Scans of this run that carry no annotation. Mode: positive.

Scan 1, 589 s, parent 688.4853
688.4775[100.00], 686.4620[30.83], 547.4740[18.04], 628.4543[17.16], 575.5079[11.72], 572.3907[9.51], 629.4637[8.79], 576.3458[8.53], 229.0887[8.17], 632.4352[7.45], 244.1382[7.04], 189.1672[6.58], 517.3255[6.32], 516.3641[6.17], 189.1369[6.06], 230.0135[6.06], 251.0867[6.01], 520.3322[5.96]

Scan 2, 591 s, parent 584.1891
417.2027[100.00], 418.2058[38.38], 335.1257[29.20], 245.1124[23.17], 566.4566[21.22], 282.1883[13.21], 567.4642[8.86], 419.2039[7.48], 336.1265[6.60], 185.1039[5.08], 307.1297[4.51], 283.1910[3.67], 250.2143[3.40], 419.1558[3.38], 389.2054[3.22], 337.1357[3.14], 303.1537[2.85], 420.3511[2.83]

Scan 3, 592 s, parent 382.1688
199.9654[100.00], 298.3098[69.34], 299.3134[19.06], 201.9623[10.58], 380.3869[10.50], 200.9685[8.15], 166.9863[4.69], 165.9781[3.77], 300.3167[3.12], 284.2944[1.77], 228.2312[1.34]

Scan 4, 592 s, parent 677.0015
345.1780[100.00], 395.3278[56.25], 377.3245[41.48], 575.5042[36.23], 233.1722[35.08], 215.1672[25.90], 563.5142[25.59], 306.1349[24.91], 347.1910[23.77], 239.1519[23.44], 577.5272[23.12], 273.1909[19.35], 231.1554[18.85], 363.1895[18.85], 419.2546[18.03], 576.4981[18.03], 277.1381[17.54], 505.3312[16.88]

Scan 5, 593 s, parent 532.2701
532.2697[100.00], 476.2085[58.45], 239.1415[53.81], 251.0456[34.81], 316.0830[26.98], 362.3386[23.02], 477.2090[21.66], 291.2393[21.13], 260.0192[18.97], 197.0930[17.38], 391.2018[15.19], 420.1426[11.97], 363.1706[10.03], 377.1896[9.59], 252.0487[8.32], 365.2816[7.75], 183.0765[7.48], 361.3277[7.09]

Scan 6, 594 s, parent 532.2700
532.2695[100.00], 239.1459[81.84], 362.3360[64.65], 476.2082[47.92], 260.0212[46.97], 167.9982[43.95], 363.1717[33.13], 477.2056[29.79], 251.0466[29.15], 447.2380[28.03], 240.1481[23.57], 293.2586[22.61], 261.0215[21.97], 517.3672[21.97], 316.0933[21.50], 233.2268[19.75], 280.2168[18.95], 235.1742[18.15]

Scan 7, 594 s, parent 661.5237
518.3555[100.00], 484.3709[81.88], 519.3541[45.17], 485.3690[44.85], 659.4546[13.96], 353.0944[11.93], 467.3398[10.16], 659.4072[10.16], 457.3529[9.55], 216.1786[8.84], 457.1717[8.23], 223.1515[7.90], 520.3564[7.34], 351.2982[7.23], 458.3691[7.23], 238.1515[6.90], 649.3887[6.57], 330.9686[6.52]

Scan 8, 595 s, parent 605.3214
181.0444[100.00], 404.2151[69.92], 170.9681[48.68], 213.0177[42.09], 302.1804[39.84], 355.1172[35.13], 437.1954[31.59], 405.2140[24.78], 215.0193[23.97], 322.1358[23.41], 603.4607[22.38], 406.2223[19.57], 602.4421[16.92], 603.3984[14.36], 303.1856[12.83], 172.9645[12.51], 299.1939[12.35], 489.1243[12.03]

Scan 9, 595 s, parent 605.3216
181.0456[100.00], 170.9699[57.81], 213.0161[55.18], 194.9283[13.57], 404.2162[13.01], 177.0906[11.91], 603.4577[11.25], 172.9650[9.81], 396.1440[8.41], 537.2119[8.28], 356.1128[7.84], 355.1215[7.27], 403.0972[7.27], 603.5556[6.57], 237.0230[5.21], 297.1049[5.17], 221.1103[5.12], 273.0402[5.08]

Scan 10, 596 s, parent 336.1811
256.2625[100.00], 167.9957[25.46], 334.3111[17.37], 334.2462[10.22], 245.2346[7.34], 224.1240[6.01], 225.1365[5.11], 195.0833[4.61], 219.2026[4.61], 235.0995[4.57], 170.0462[4.42], 263.2390[4.27], 177.0709[3.62], 279.1041[3.62], 279.1359[3.57], 257.2644[3.42], 333.2465[3.13], 276.2714[3.08]

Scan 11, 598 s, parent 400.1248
231.9385[100.00], 166.9871[53.17], 201.9602[31.67], 233.9333[17.61], 197.9527[14.20], 232.9430[10.47], 167.9929[9.66], 200.9720[8.59], 320.2058[8.12], 168.9845[7.85], 199.9714[7.69], 319.1561[5.55], 398.3486[5.55], 356.1978[5.50], 271.2044[5.23], 201.9953[5.18], 194.1642[4.54], 340.3536[4.32]

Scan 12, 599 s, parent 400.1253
231.9369[100.00], 201.9615[44.90], 166.9852[43.87], 199.9641[35.11], 398.3388[32.18], 233.9366[19.08], 197.9473[15.83], 167.9933[14.73], 397.3535[13.37], 318.2734[6.88], 168.9807[6.36], 357.2966[6.29], 396.3562[6.23], 174.1010[5.84], 258.2326[5.84], 284.2101[5.84], 202.9758[5.78], 286.0842[5.65]

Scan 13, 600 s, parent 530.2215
321.1881[100.00], 395.2081[93.21], 193.1064[40.82], 396.2117[30.81], 363.2343[24.57], 364.2460[19.97], 353.1652[19.91], 322.1884[17.22], 295.1747[16.97], 345.2194[15.99], 428.2156[15.99], 327.2036[14.47], 527.4377[12.19], 429.2204[11.95], 293.1559[11.03], 401.2252[10.24], 391.2012[9.19], 167.9920[8.89]

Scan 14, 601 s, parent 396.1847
199.9659[100.00], 394.3456[85.01], 200.9679[9.17], 166.9866[5.95], 201.9617[5.44], 165.9791[2.76], 323.2604[2.46], 322.2570[2.08], 260.2014[1.74], 256.2699[1.61], 202.9668[1.52], 312.3229[1.48], 379.3180[1.37], 324.2611[1.36], 231.9397[1.24], 316.2737[1.12], 340.1736[1.12], 342.2771[1.10]

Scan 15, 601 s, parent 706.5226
563.5012[100.00], 411.3249[71.63], 706.5221[64.45], 564.5051[55.52], 233.1739[34.77], 393.3100[31.42], 703.5085[27.76], 685.6382[27.59], 291.2128[27.12], 671.5625[26.95], 585.3913[25.83], 299.0554[21.22], 689.5848[20.74], 430.0058[20.57], 376.2997[19.62], 525.3094[19.14], 197.1347[18.66], 282.2879[18.51]

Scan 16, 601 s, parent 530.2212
321.1850[100.00], 395.2096[97.31], 396.2090[41.97], 293.1623[36.33], 363.2330[34.59], 322.1840[30.03], 335.2064[24.13], 454.1923[22.79], 353.1584[21.45], 221.1700[18.90], 221.1306[18.76], 295.1735[18.23], 195.0650[16.89], 455.1873[16.76], 193.1031[14.61], 429.2065[14.21], 299.2055[13.94], 224.1490[13.40]

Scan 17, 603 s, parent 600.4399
173.1325[100.00], 255.2097[50.05], 285.2247[20.36], 185.1337[19.93], 431.2267[15.44], 186.1409[11.00], 174.1344[9.12], 584.4145[8.45], 301.2121[8.27], 191.1417[8.21], 257.2232[7.90], 583.4031[7.90], 236.2316[7.54], 446.3960[7.29], 538.4584[7.11], 245.1527[6.51], 376.2403[6.20], 259.1737[6.14]

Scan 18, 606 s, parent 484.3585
220.1125[100.00], 221.1143[12.15], 484.3546[11.39], 246.0907[6.09], 207.1210[5.65], 205.0899[3.37], 199.9653[3.10], 218.0943[3.10], 222.1127[2.66], 209.1465[2.55], 401.2878[2.55], 340.3059[2.47], 199.9452[2.45], 247.0953[2.34], 219.2098[2.26], 314.2919[2.26], 324.3415[2.26], 313.2888[2.17]

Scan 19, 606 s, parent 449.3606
167.9950[100.00], 189.1626[80.14], 231.0160[72.77], 177.0585[69.11], 333.3019[64.70], 252.2388[61.03], 174.0654[58.08], 186.1241[54.41], 416.0626[54.41], 446.3854[53.66], 282.2168[52.96], 447.3643[51.46], 191.1778[49.25], 199.9618[49.25], 231.0619[45.59], 207.2130[44.84], 432.3384[44.13], 187.1227[41.92]

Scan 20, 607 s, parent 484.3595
220.1117[100.00], 207.1149[36.82], 221.1202[20.91], 484.3615[15.52], 447.4196[9.81], 247.1422[9.66], 208.1240[9.58], 464.3948[8.06], 412.3490[6.92], 290.2119[6.84], 265.0284[6.77], 482.2927[6.77], 273.2159[6.46], 185.1229[5.93], 241.1129[5.86], 247.0909[5.86], 243.2424[5.78], 407.1548[5.78]

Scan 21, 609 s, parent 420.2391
167.9958[100.00], 420.2411[93.90], 169.9908[21.48], 199.1550[10.33], 418.4000[10.33], 168.9926[9.11], 371.3690[7.05], 336.3304[6.61], 317.3302[6.16], 358.2610[4.94], 237.1719[4.72], 221.1765[4.33], 378.2280[4.22], 182.0159[4.11], 248.2419[4.11], 402.2222[4.11], 236.0511[4.00], 247.2419[4.00]

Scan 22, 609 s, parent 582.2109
415.2226[100.00], 333.1468[24.72], 416.2285[17.09], 318.1358[12.87], 248.2358[11.72], 306.1339[11.54], 270.1327[8.03], 417.2242[6.51], 249.2395[4.78], 368.3666[4.57], 381.2361[4.46], 186.0337[3.96], 282.2726[3.74], 283.1251[3.69], 246.2237[3.42], 580.5921[3.40], 284.1340[3.38], 314.0957[3.21]

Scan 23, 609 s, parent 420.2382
167.9933[100.00], 420.2403[85.06], 169.9860[18.37], 168.9967[9.96], 368.2578[7.94], 337.3239[7.34], 250.0664[7.14], 418.3440[7.00], 170.9963[6.93], 198.9556[6.93], 184.1980[6.46], 168.1094[6.06], 199.9522[5.92], 265.9080[5.92], 378.2314[5.72], 190.0667[5.65], 166.9839[5.52], 285.2191[5.45]

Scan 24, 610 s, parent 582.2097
415.2245[100.00], 416.2260[37.87], 333.1406[24.72], 417.2230[19.29], 270.1303[17.13], 248.2375[16.50], 324.2891[15.34], 282.2817[14.48], 318.1336[11.64], 306.1328[11.45], 381.2389[10.87], 382.2473[9.62], 299.3055[7.60], 246.2228[7.50], 311.3106[6.83], 296.2715[6.20], 293.1249[6.11], 307.1385[6.01]

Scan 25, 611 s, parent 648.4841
378.2262[100.00], 322.1603[56.10], 286.1458[54.83], 304.1506[43.68], 406.2219[43.38], 190.1228[41.75], 301.1181[39.89], 287.1440[38.96], 177.0897[33.23], 332.2234[31.81], 245.1124[23.95], 434.2899[22.08], 379.2299[20.52], 350.1566[19.37], 263.1268[17.44], 193.1193[17.37], 490.3574[17.15], 648.4784[16.72]

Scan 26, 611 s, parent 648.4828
286.1443[100.00], 378.2278[63.13], 304.1529[43.31], 322.1622[38.55], 406.2207[35.35], 190.1238[19.54], 263.1287[17.70], 177.0859[17.27], 245.1171[17.16], 648.4796[15.27], 276.1577[14.40], 379.2321[14.40], 360.2144[14.07], 434.2874[13.43], 265.1795[12.72], 490.3467[12.07], 323.1656[11.86], 305.1617[11.80]

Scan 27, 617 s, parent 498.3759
207.1170[100.00], 241.1037[26.86], 268.2659[15.66], 209.1389[12.98], 410.1590[11.86], 415.1935[10.85], 208.1108[10.63], 330.1905[10.63], 189.1579[9.39], 175.0122[9.28], 254.2438[8.95], 199.9671[8.84], 238.1588[8.72], 180.0840[8.61], 308.2968[8.61], 246.1612[8.06], 419.1575[8.06], 276.2621[7.94]

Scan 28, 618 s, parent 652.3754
293.1913[100.00], 649.4636[57.52], 491.1823[56.54], 517.1912[50.68], 527.2570[45.21], 518.2049[37.18], 457.2934[36.60], 528.2538[30.71], 463.2907[29.54], 650.4724[28.17], 240.1383[27.78], 650.3332[26.22], 598.4160[25.63], 197.1498[23.10], 483.1589[22.12], 286.1445[21.33], 449.1665[21.33], 232.1020[20.74]

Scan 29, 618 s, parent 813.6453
524.4456[100.00], 795.6403[78.61], 607.4857[71.68], 272.1980[58.15], 796.6500[57.03], 608.4868[52.88], 496.4482[50.83], 625.4451[48.75], 525.4501[32.59], 591.4374[29.69], 229.1548[25.15], 231.1139[23.34], 290.2074[22.66], 344.1457[20.45], 627.4326[19.34], 581.4734[18.51], 609.4893[17.41], 797.6467[16.99]

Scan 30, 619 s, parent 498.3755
207.1179[100.00], 208.1223[26.54], 241.1041[23.93], 242.1084[6.22], 190.0773[5.21], 223.1103[3.69], 212.0571[3.66], 239.0978[3.25], 205.1518[3.03], 175.0098[2.97], 216.1752[2.84], 496.4547[2.78], 254.2527[2.71], 260.0202[2.71], 331.2826[2.59], 209.1244[2.53], 223.1379[2.40], 243.0958[2.37]

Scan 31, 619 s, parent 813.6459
607.4807[100.00], 272.1933[67.29], 795.6287[49.73], 626.4282[43.46], 290.2023[43.21], 496.4463[38.62], 796.6341[37.96], 525.4444[33.59], 625.4319[31.03], 524.4493[25.54], 650.5110[24.52], 591.4374[23.85], 608.4832[22.84], 592.4506[21.73], 625.4912[20.50], 189.1560[18.81], 320.1478[18.70], 283.1191[17.47]

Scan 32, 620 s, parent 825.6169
334.1637[100.00], 352.1756[69.24], 335.1681[16.11], 353.1748[14.39], 316.1543[13.46], 288.1597[11.80], 306.1746[10.58], 480.3257[9.55], 481.3329[9.45], 307.1765[8.11], 679.4744[6.68], 464.3022[6.46], 350.1639[5.99], 332.1530[5.84], 350.1950[5.11], 289.1495[5.04], 498.3402[4.46], 445.2961[4.39]

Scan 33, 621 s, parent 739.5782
308.1500[100.00], 306.1301[27.25], 290.1391[21.22], 262.1447[20.76], 309.1512[16.43], 289.2278[11.22], 288.1226[10.82], 234.1493[10.53], 245.1395[10.08], 233.1164[9.09], 280.1535[8.73], 244.1278[8.28], 346.2549[8.07], 347.2615[7.50], 394.4063[5.73], 278.1372[5.61], 719.5138[5.49], 570.3506[5.41]

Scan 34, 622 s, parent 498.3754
207.1171[100.00], 208.1208[18.55], 241.1043[10.91], 223.1126[3.87], 239.0898[3.07], 376.2126[1.84], 233.1101[1.81], 330.3180[1.74], 257.0950[1.69], 242.1103[1.66], 205.0992[1.60], 178.0757[1.39], 481.3823[1.39], 417.1953[1.30], 206.1019[1.28], 243.1146[1.27], 191.1445[1.26], 495.3868[1.24]

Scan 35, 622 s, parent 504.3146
404.2073[100.00], 376.2133[88.18], 405.2078[35.67], 377.2133[29.61], 406.2034[12.30], 298.3113[11.44], 378.2166[11.28], 167.9968[6.15], 338.3386[5.90], 251.0471[5.70], 407.2056[5.32], 406.8037[4.07], 178.1741[3.20], 191.0439[3.17], 207.1147[3.14], 337.3205[2.82], 254.2411[2.72], 502.4636[2.63]

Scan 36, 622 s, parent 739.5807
308.1482[100.00], 280.1545[14.44], 288.1246[13.85], 244.1322[13.76], 309.1524[12.95], 290.1387[12.61], 262.1438[11.74], 306.1294[8.55], 272.1270[8.37], 719.5129[8.15], 720.5186[7.22], 246.1505[6.76], 593.3792[6.73], 241.0648[5.76], 289.2276[5.42], 666.5425[5.42], 234.1461[5.15], 188.1443[4.96]

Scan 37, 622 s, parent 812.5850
538.3703[100.00], 625.4326[61.91], 591.4372[52.05], 753.5743[49.39], 468.2916[44.65], 539.3731[42.19], 752.5651[41.77], 367.2370[40.33], 626.4331[37.87], 640.4456[30.86], 366.2390[28.81], 754.5679[28.59], 426.2489[28.20], 458.2755[26.76], 338.2298[26.54], 468.2664[24.07], 524.4514[22.63], 247.1721[21.40]

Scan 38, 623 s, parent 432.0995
198.9599[100.00], 167.9959[30.57], 430.4465[16.31], 169.9929[13.07], 186.1345[12.71], 349.3536[8.51], 182.0135[8.39], 355.2067[8.39], 429.3089[8.28], 200.9517[6.48], 361.2869[5.15], 429.4248[3.96], 271.2011[3.24]

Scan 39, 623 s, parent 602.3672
287.2337[100.00], 435.3364[46.94], 449.8059[45.86], 247.0761[34.72], 346.1366[33.28], 450.2965[30.93], 253.1833[25.19], 315.1020[23.75], 177.1649[21.94], 546.2461[21.40], 251.0517[19.07], 229.0180[18.71], 388.1922[18.52], 547.2330[18.35], 482.2688[17.45], 209.1889[17.08], 263.1595[17.08], 309.2660[17.08]

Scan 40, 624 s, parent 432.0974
198.9581[100.00], 430.3204[13.27], 199.9681[12.87], 167.9941[12.28], 231.9325[11.09], 348.3284[8.81], 352.3461[8.12], 378.3634[7.72], 350.3524[7.53], 166.9905[7.43], 265.9044[7.03], 230.1974[6.83], 233.2292[6.73], 400.2790[6.54], 389.3439[5.15], 350.1598[5.05], 233.9248[4.36], 286.0821[4.16]

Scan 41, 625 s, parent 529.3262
430.2223[100.00], 402.2307[43.77], 431.2275[41.67], 432.2164[15.45], 404.2258[8.24], 403.2294[7.46], 236.1440[6.85], 302.0816[6.43], 413.3029[6.26], 252.1810[5.53], 261.1596[5.35], 179.9844[5.05], 405.2258[4.69], 358.2116[4.51], 167.9915[4.15], 442.3095[4.03], 275.2681[3.97], 333.2649[3.97]

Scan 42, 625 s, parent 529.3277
430.2215[100.00], 402.2273[50.78], 431.2258[24.91], 403.2316[16.19], 167.9948[9.95], 432.2150[5.40], 362.3372[4.79], 404.2276[4.21], 429.2482[4.06], 275.0767[3.48], 295.2054[3.45], 260.2289[3.41], 405.2409[3.41], 221.1993[3.37], 310.3069[3.21], 364.3506[3.14], 280.2634[3.02], 273.2588[2.83]

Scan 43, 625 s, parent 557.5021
291.2414[100.00], 292.2446[37.82], 209.1676[26.07], 557.4976[11.24], 389.1889[10.02], 201.0323[8.92], 210.1663[8.12], 387.1960[8.00], 233.0576[6.29], 207.1652[5.93], 206.1857[5.68], 235.1661[5.56], 175.1475[5.38], 208.0064[5.38], 313.2119[5.38], 305.1179[5.13], 345.2622[5.13], 555.3399[5.13]

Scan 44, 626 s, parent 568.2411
293.1930[100.00], 327.1784[82.03], 310.3109[68.16], 282.2796[52.69], 401.2539[46.97], 191.1431[43.95], 295.1964[27.93], 498.4690[27.22], 257.1083[24.73], 261.2255[22.95], 279.2252[20.64], 191.1778[18.86], 277.2169[18.86], 299.1815[18.51], 342.1705[18.51], 328.1721[17.97], 281.2934[17.80], 257.1736[17.43]

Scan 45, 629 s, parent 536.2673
295.2089[100.00], 296.2086[13.32], 369.2816[10.86], 225.1291[10.24], 313.2187[7.07], 297.2099[4.86], 370.2827[3.91], 207.1192[3.69], 277.1995[3.13], 282.2811[2.01], 251.0402[1.91], 262.2239[1.79], 226.1342[1.72], 205.1563[1.60], 500.3307[1.56], 239.1479[1.38], 314.2237[1.34], 283.2903[1.32]

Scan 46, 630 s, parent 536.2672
295.2090[100.00], 296.2109[18.99], 369.2790[16.50], 313.2184[11.74], 370.2851[6.65], 197.1369[4.93], 225.1312[4.46], 267.2125[4.35], 211.1212[3.92], 297.2038[3.85], 277.1938[3.68], 314.2222[2.98], 534.3824[2.98], 181.1023[2.57], 183.1178[2.11], 226.1299[1.94], 207.1178[1.90], 261.2157[1.87]

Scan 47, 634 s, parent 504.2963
167.9954[100.00], 168.9964[40.14], 245.2234[20.40], 263.2404[18.93], 169.9901[12.74], 219.2071[7.79], 221.1837[6.70], 399.4058[6.63], 287.1170[6.48], 414.3773[5.90], 285.3002[5.83], 312.3240[5.83], 284.2992[5.68], 340.2999[5.68], 424.2621[5.32], 169.0230[4.81], 221.2279[4.66], 252.0407[4.59]

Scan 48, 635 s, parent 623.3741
449.8071[100.00], 457.2653[80.18], 449.3029[74.12], 458.2675[53.17], 459.2417[50.00], 302.0995[44.26], 259.2399[39.94], 460.2516[34.20], 452.3108[33.33], 362.3310[32.47], 293.2259[32.18], 450.2953[31.88], 621.6028[29.59], 452.1515[28.74], 178.1688[27.88], 538.3550[27.88], 432.1437[26.44], 248.0525[24.71]

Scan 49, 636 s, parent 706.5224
548.4102[100.00], 594.4029[91.45], 177.0903[88.11], 550.4072[69.92], 594.4468[53.53], 438.2891[51.67], 336.2082[50.19], 595.4023[43.51], 265.1755[41.65], 704.6141[41.26], 604.4437[40.52], 197.1349[39.04], 182.1320[37.92], 290.1764[35.70], 690.5817[34.58], 394.2855[34.19], 260.1311[33.84], 411.3389[33.10]

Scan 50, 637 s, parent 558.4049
432.2638[100.00], 558.4025[60.74], 230.0995[36.45], 306.1286[34.42], 393.3886[28.98], 556.5219[24.45], 321.2235[21.80], 306.1706[15.58], 473.4426[13.87], 464.1340[13.71], 270.2216[13.55], 235.2404[13.39], 251.0425[12.93], 264.1800[12.93], 278.0906[11.68], 446.2833[11.06], 218.1570[10.90], 393.1168[10.75]

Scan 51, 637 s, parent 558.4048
432.2690[100.00], 558.4005[55.22], 306.1291[39.01], 433.2724[19.34], 392.3883[18.24], 356.2396[15.25], 362.3458[14.81], 310.1607[12.71], 468.2726[11.38], 227.2073[10.61], 337.0890[10.50], 219.0912[9.94], 313.2149[9.94], 213.1675[9.06], 479.3784[8.95], 257.1741[8.84], 181.1232[8.73], 370.1641[8.40]

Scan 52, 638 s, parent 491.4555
366.3717[100.00], 284.2938[97.90], 367.3725[30.20], 285.2995[27.42], 368.3716[5.89], 286.2988[3.68], 489.4276[3.49], 409.3639[3.28], 234.2259[2.94], 454.1172[2.70], 207.1741[2.51], 488.3847[2.51], 200.2083[2.27], 340.3180[2.21], 363.7983[2.08], 311.1390[2.05], 298.2993[2.02], 436.2762[2.02]

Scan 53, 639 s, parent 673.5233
177.0880[100.00], 337.2348[62.94], 193.1189[56.20], 265.1793[40.43], 497.3764[29.32], 338.2358[18.26], 178.0932[13.09], 426.3296[11.56], 353.2561[10.35], 266.1831[8.62], 179.1064[7.86], 194.1240[7.03], 167.9949[6.96], 362.3440[6.90], 355.2409[6.45], 653.6455[6.32], 405.2397[6.26], 261.1967[6.20]

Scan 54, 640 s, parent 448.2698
167.9931[100.00], 448.2707[89.94], 281.2361[19.69], 168.0220[19.54], 366.2372[16.49], 168.9964[14.81], 225.0844[14.81], 446.3780[13.59], 363.3702[13.44], 445.2778[13.44], 227.0626[12.83], 366.3217[11.60], 312.1770[11.45], 446.4774[11.15], 179.0019[10.38], 295.2015[8.40], 368.1944[8.25], 257.2640[7.18]

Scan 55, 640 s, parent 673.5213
337.2340[100.00], 177.0896[61.04], 193.1182[59.13], 265.1758[39.99], 266.1825[26.25], 497.3800[20.91], 673.5311[20.67], 671.5308[14.21], 281.2090[12.29], 178.0822[11.25], 425.3274[9.10], 265.2501[8.70], 437.2691[8.22], 338.2319[7.82], 193.1636[7.74], 339.1418[7.74], 577.3574[7.66], 488.3053[7.26]

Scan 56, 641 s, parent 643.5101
193.1206[100.00], 337.2336[94.73], 177.0884[64.11], 497.3749[56.49], 338.2390[38.16], 353.2633[21.00], 178.0963[14.50], 209.1503[14.37], 265.1781[11.56], 339.2304[11.56], 473.2740[11.49], 194.1231[11.08], 191.1038[10.67], 344.1861[9.30], 498.3820[8.62], 475.2587[7.11], 180.0938[6.91], 405.3506[6.77]

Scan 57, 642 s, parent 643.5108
177.0890[100.00], 193.1193[80.71], 337.2366[38.55], 497.3805[29.69], 338.2357[20.42], 498.3759[19.27], 178.0929[12.55], 358.3267[9.35], 265.1804[8.86], 308.3043[8.70], 409.2960[7.96], 363.0844[7.87], 412.0633[7.87], 520.3874[7.87], 211.0608[7.22], 177.1637[7.14], 354.2736[7.14], 561.4436[6.97]

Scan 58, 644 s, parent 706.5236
706.5272[100.00], 594.3989[49.07], 581.2946[20.00], 595.3956[19.10], 344.1916[12.98], 318.1985[12.57], 362.1904[11.10], 393.3103[10.53], 298.1341[10.45], 422.7989[9.63], 530.3680[9.55], 429.3517[9.47], 528.2979[8.90], 583.2841[8.65], 390.1941[8.41], 411.3276[8.33], 372.2180[8.25], 463.2807[8.25]

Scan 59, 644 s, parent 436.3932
436.3908[100.00], 434.2525[16.81], 350.2839[4.84], 167.9912[3.39], 185.1283[2.92], 323.2600[2.44], 434.3792[2.32], 179.9958[2.17], 199.1452[2.17], 416.2795[2.14], 416.2373[2.07], 249.0488[1.79], 193.0166[1.77], 434.4696[1.77], 366.3101[1.72], 377.2242[1.67], 169.9898[1.64], 242.1937[1.45]

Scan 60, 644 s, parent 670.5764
655.3877[100.00], 551.3282[56.10], 656.3928[36.69], 652.6197[33.11], 282.2745[30.35], 353.0898[30.10], 668.5342[23.14], 268.2619[20.26], 239.0547[19.67], 667.4934[19.67], 529.2490[18.82], 634.6144[17.87], 327.0829[17.50], 399.3585[17.03], 654.6241[17.03], 361.7455[15.22], 578.3495[14.27], 370.3683[14.03]

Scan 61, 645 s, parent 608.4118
537.3107[100.00], 467.2348[85.35], 327.0763[50.24], 397.1497[32.32], 468.2469[24.00], 523.3702[11.71], 272.2498[11.59], 467.0701[11.24], 575.2615[11.00], 486.1383[10.89], 285.2164[10.54], 453.2237[10.30], 606.5987[10.07], 322.1248[9.60], 538.3169[9.60], 184.0868[9.48], 539.3126[9.01], 343.3327[8.90]

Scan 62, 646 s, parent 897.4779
563.2263[100.00], 619.2847[86.23], 675.3563[74.41], 564.2412[47.75], 620.2938[25.56], 676.3558[22.61], 415.1781[16.02], 565.2213[15.73], 566.2237[13.77], 712.3049[12.78], 769.3492[11.66], 472.2260[10.11], 255.2308[9.83], 457.1840[9.41], 713.3043[9.41], 245.1573[9.27], 339.3262[9.13], 372.2857[8.85]

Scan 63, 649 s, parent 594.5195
524.4799[100.00], 439.4106[24.16], 211.1193[22.56], 376.3161[21.96], 217.1937[21.15], 329.2461[19.56], 284.2985[17.57], 342.1012[17.57], 285.2909[16.56], 272.1227[15.77], 184.1078[15.56], 313.2956[15.56], 257.2104[14.37], 576.5146[14.37], 578.5090[13.98], 257.1891[13.57], 453.2132[13.57], 434.2543[13.17]

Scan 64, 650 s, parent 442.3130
442.3111[100.00], 360.2301[65.67], 313.1542[12.33], 440.4254[11.47], 396.4156[9.16], 362.2343[8.42], 363.7505[8.42], 358.3021[7.81], 345.2225[7.69], 235.0956[6.47], 361.2599[6.35], 360.8629[5.98], 231.0278[4.88], 360.8904[4.27], 149.8136[3.17]

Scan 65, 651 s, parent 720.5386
720.5405[100.00], 608.4089[57.67], 496.2856[23.93], 609.4247[18.01], 324.1384[12.00], 548.3928[11.04], 280.2923[8.16], 551.4288[8.08], 567.3984[7.84], 175.1431[7.76], 180.0838[7.60], 223.2075[7.52], 452.2974[7.28], 706.5147[7.28], 237.0751[7.04], 354.2470[7.04], 608.4885[7.04], 436.2767[6.80]

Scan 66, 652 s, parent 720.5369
720.5408[100.00], 608.4129[38.21], 496.2867[22.91], 609.4301[14.06], 497.2812[11.24], 436.2766[8.79], 454.3152[8.42], 548.3895[8.04], 324.1469[7.78], 610.4148[7.46], 622.3929[7.03], 384.1529[6.23], 678.5430[6.13], 259.2551[5.44], 273.1094[5.01], 338.1566[4.85], 608.3075[4.74], 232.1829[4.69]

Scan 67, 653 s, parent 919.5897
919.5930[100.00], 641.2909[48.46], 581.2735[28.96], 642.2970[25.85], 640.2808[16.56], 677.9869[14.32], 789.9921[9.37], 581.2152[8.15], 917.6771[7.70], 643.4381[6.23], 568.2551[5.71], 573.2067[5.52], 554.2365[5.46], 836.0658[5.46], 560.2852[5.39], 213.0577[5.20], 360.3193[5.20], 558.2227[5.14]

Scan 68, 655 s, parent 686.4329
669.4075[100.00], 670.4086[65.23], 239.0529[61.77], 565.3408[44.21], 591.3553[35.55], 543.2690[28.05], 558.2836[25.22], 465.2219[23.80], 557.2778[19.31], 431.1348[18.20], 566.3509[17.88], 221.0448[17.72], 544.2673[16.86], 464.3092[15.76], 193.0488[14.82], 353.0932[14.73], 453.2156[12.93], 683.5345[11.82]

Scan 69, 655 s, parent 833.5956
215.1635[100.00], 331.2417[41.24], 831.5536[31.71], 706.4836[27.05], 579.3593[19.03], 291.2176[18.88], 705.4880[18.73], 234.1802[16.77], 387.2114[15.86], 216.1620[15.71], 580.3755[15.41], 207.1277[15.10], 426.2369[15.10], 732.5464[14.65], 487.2881[14.50], 664.3565[14.50], 709.9945[13.75], 831.6254[13.75]

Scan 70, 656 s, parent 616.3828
257.0895[100.00], 463.8175[98.49], 610.4482[92.87], 366.7095[69.38], 231.0730[68.36], 454.8140[68.36], 608.4363[63.28], 614.4604[56.64], 505.4710[54.10], 266.1409[53.08], 322.3176[51.51], 346.1518[49.49], 463.3137[46.44], 343.1084[45.92], 265.1946[45.41], 457.2126[45.41], 170.9930[44.90], 451.3344[42.85]

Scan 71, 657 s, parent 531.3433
432.2349[100.00], 404.2430[78.52], 405.2477[25.17], 433.2417[19.62], 435.2501[13.48], 179.0865[8.39], 406.2350[7.99], 516.5008[7.26], 269.1429[6.62], 169.9865[6.21], 361.2314[6.13], 372.2684[5.65], 397.3416[5.57], 431.2769[5.41], 529.4350[5.33], 531.3473[5.25], 249.1048[5.17], 404.3774[4.84]

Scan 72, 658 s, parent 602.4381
259.2403[100.00], 193.0998[23.65], 600.5458[20.86], 600.5058[18.77], 175.1510[17.66], 217.1991[16.69], 207.1205[16.27], 431.2878[16.27], 259.1647[14.60], 363.3387[14.47], 426.9680[14.05], 199.1675[13.35], 313.2462[12.38], 404.2104[12.38], 221.1594[11.96], 239.0982[10.43], 232.0986[10.29], 599.6115[10.15]

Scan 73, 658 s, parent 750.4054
709.3790[100.00], 711.3839[67.38], 710.3806[58.69], 408.3097[10.22], 734.5338[7.78], 712.3746[7.66], 593.3740[7.38], 748.6145[7.09], 701.0496[6.70], 510.4947[6.64], 278.1859[6.07], 317.1375[5.96], 475.2714[5.79], 279.0779[5.62], 304.1118[5.28], 711.2969[5.28], 733.5394[5.22], 394.2666[5.11]

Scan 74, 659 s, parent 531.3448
432.2382[100.00], 404.2434[40.14], 434.2416[17.74], 251.0452[15.45], 433.2376[15.45], 264.2065[10.79], 326.3450[10.38], 366.3732[9.23], 377.1979[9.03], 326.2242[8.72], 321.2325[8.51], 528.4131[8.51], 278.1603[8.30], 511.4574[7.89], 308.0392[7.78], 349.0724[7.57], 354.6743[7.26], 370.3565[7.16]

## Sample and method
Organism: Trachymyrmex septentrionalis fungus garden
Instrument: maXis
Method: C18 reversed phase, ESI, maXis Q-TOF
Extract: dichloromethane/methanol
Material: fungus garden
Study: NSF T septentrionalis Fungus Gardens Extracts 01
